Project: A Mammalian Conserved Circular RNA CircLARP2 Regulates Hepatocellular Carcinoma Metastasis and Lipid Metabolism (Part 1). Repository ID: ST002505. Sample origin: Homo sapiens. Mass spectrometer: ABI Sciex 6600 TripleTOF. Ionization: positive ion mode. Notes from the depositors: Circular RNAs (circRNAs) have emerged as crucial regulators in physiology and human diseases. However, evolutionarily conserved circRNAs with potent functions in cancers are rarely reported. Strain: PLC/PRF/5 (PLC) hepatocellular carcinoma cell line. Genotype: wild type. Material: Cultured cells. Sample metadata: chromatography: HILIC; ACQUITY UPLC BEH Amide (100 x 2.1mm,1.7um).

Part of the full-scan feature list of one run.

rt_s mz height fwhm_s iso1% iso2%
188 281.095 2.1e3 3 - -
188 478.326 7.7e3 6 30 -
188 127.095 6.9e3 6 - -
188 600.311 5.4e3 3 - -
188 319.127 4.3e3 5 - -
188 235.117 4.2e3 6 - -
188 494.800 3.6e3 4 - -
188 428.203 2.4e3 4 - -
188 599.309 2.0e3 5 - -
189 217.107 1.5e4 7 - -
189 150.057 1.3e4 4 - -
189 323.107 9.3e3 3 11 -
189 216.096 6.4e3 11 - -
189 127.097 5.6e3 5 - -
189 235.113 3.6e3 7 - -
189 476.308 3.6e3 5 28 -
189 412.205 3.0e3 5 - -
189 398.189 2.4e3 5 - -
189 501.058 2.0e3 3 - -
190 120.080 1.4e4 4 10 -
190 338.342 8.9e3 4 - -
190 509.376 8.9e3 2 - -
190 173.082 5.9e3 8 - -
190 492.305 5.4e3 5 31 -
190 296.146 4.8e3 3 - -
190 317.187 3.6e3 4 - -
190 313.273 2.4e3 9 - -
190 216.070 4.2e3 4 20 -
190 660.059 2.7e3 14 - -
190 302.235 2.1e3 3 - -
190 208.131 1.9e3 6 - -
190 598.297 1.9e3 5 - -
191 112.049 3.7e3 5 - -
191 166.071 3.2e3 4 - -
191 315.171 3.1e3 3 - -
191 84.055 2.4e3 11 - -
191 243.079 2.0e3 4 - -
191 208.134 1.9e3 6 - -
192 502.290 1.3e4 4 29 23
192 222.115 4.0e3 8 - -
193 542.306 6.7e3 6 26 -
193 649.515 4.0e3 6 47 -
194 651.532 1.4e4 5 47 -
194 653.545 9.3e3 4 40 -
194 320.104 7.6e3 4 21 -
194 411.355 4.1e3 8 29 -
194 655.560 4.0e3 4 48 -
194 641.548 3.8e3 4 47 -
194 247.141 2.5e3 6 - -
194 369.144 2.5e3 3 - -
194 639.528 2.3e3 4 54 -
194 904.587 1.9e3 4 52 -
194 500.272 1.8e3 6 - -
195 613.516 9.6e3 4 37 -
195 623.502 8.5e3 4 42 -
195 493.377 7.9e3 4 28 -
195 341.305 7.5e3 6 24 -
195 339.288 5.7e3 7 25 -
195 291.101 4.7e3 5 - -
195 909.540 4.1e3 4 48 -
195 643.563 3.3e3 4 46 -
195 273.090 3.3e3 9 - -
195 361.272 3.0e3 4 28 -
195 657.577 2.7e3 4 40 -
195 907.524 2.5e3 4 53 -
195 925.516 2.5e3 2 51 45
195 887.559 2.5e3 4 57 -
195 478.293 2.4e3 3 - -
195 151.085 1.9e3 4 - -
195 911.554 1.8e3 4 53 29
195 615.532 1.1e4 4 39 -
195 454.290 1.0e4 4 24 6
195 313.273 3.0e3 4 - -
195 597.485 2.8e3 4 39 -
195 385.339 2.7e3 6 28 -
195 284.098 2.2e3 18 - -
195 598.418 2.2e3 4 - -
195 298.095 2.1e3 16 - -
195 265.066 1.9e3 4 - -
195 296.132 1.9e3 8 - -
195 218.090 1.9e3 11 - -
196 491.357 5.3e3 4 - -
196 617.543 5.1e3 6 40 -
196 158.153 4.9e3 3 - -
196 305.115 3.1e3 4 - -
196 288.215 3.0e3 6 23 -
196 836.541 2.5e3 11 47 -
196 643.557 2.3e3 6 - -
196 587.502 1.9e3 4 46 -
196 374.209 1.9e3 4 - -
197 388.225 1.4e4 4 23 5
197 589.514 6.3e3 4 43 -
197 452.274 4.7e3 4 25 -
197 885.543 2.2e3 6 - -
198 204.123 1.5e4 4 10 -
198 166.085 9.7e3 4 - -
198 208.095 6.6e3 5 16 -
198 162.090 6.1e3 4 - -
198 186.111 4.5e3 5 - -
198 606.547 2.7e3 5 23 -
